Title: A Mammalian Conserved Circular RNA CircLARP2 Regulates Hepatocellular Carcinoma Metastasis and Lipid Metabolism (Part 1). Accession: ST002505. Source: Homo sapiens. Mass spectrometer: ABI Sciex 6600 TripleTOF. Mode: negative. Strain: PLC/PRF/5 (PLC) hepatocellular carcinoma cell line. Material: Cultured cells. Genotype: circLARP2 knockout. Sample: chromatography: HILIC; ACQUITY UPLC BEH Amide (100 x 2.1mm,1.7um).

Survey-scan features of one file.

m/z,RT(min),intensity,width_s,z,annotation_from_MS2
204.972,0.46,1.7e4,5,-,
459.326,0.46,1.6e4,4,1,
154.974,0.46,1.1e4,4,-,
68.995,0.47,1.1e6,5,1,
467.303,0.47,3.1e4,3,1,
236.096,0.47,2.7e4,5,-,C9H18NO4S-
273.128,0.48,1.2e5,3,2,
403.261,0.48,2.0e4,5,1,
205.159,0.48,1.0e4,4,-,
242.174,0.49,4.9e4,3,-,C13H24NO3-
196.010,0.49,3.7e4,5,-,
223.028,0.49,2.0e4,4,1,
336.325,0.49,9.5e3,2,-,
374.244,0.51,4.2e5,3,-,
410.220,0.51,1.8e4,3,-,
376.251,0.51,1.0e4,3,-,
417.321,0.52,4.3e5,3,1,
84.951,0.52,6.0e4,4,-,
393.276,0.52,5.2e4,4,-,
353.047,0.52,3.8e4,4,1,
365.272,0.52,1.9e4,5,-,
82.953,0.53,2.0e5,4,-,
389.287,0.53,1.0e5,3,1,
239.129,0.53,8.6e4,4,-,
195.138,0.53,6.6e4,3,-,
365.263,0.53,1.4e4,5,-,
297.243,0.53,1.1e4,3,-,
66.958,0.53,9.8e3,4,-,
371.057,0.54,1.8e6,2,-,
373.055,0.54,8.3e4,2,-,
641.574,0.54,1.4e4,3,1,
311.294,0.54,1.4e4,4,-,
138.019,0.54,1.3e4,3,-,
185.026,0.54,1.0e4,3,-,
283.263,0.55,1.7e6,5,1,
281.249,0.55,8.4e4,3,-,
180.032,0.55,6.3e4,4,1,
407.258,0.55,3.9e4,5,1,
110.975,0.55,1.6e4,3,-,
241.216,0.55,1.4e4,5,-,
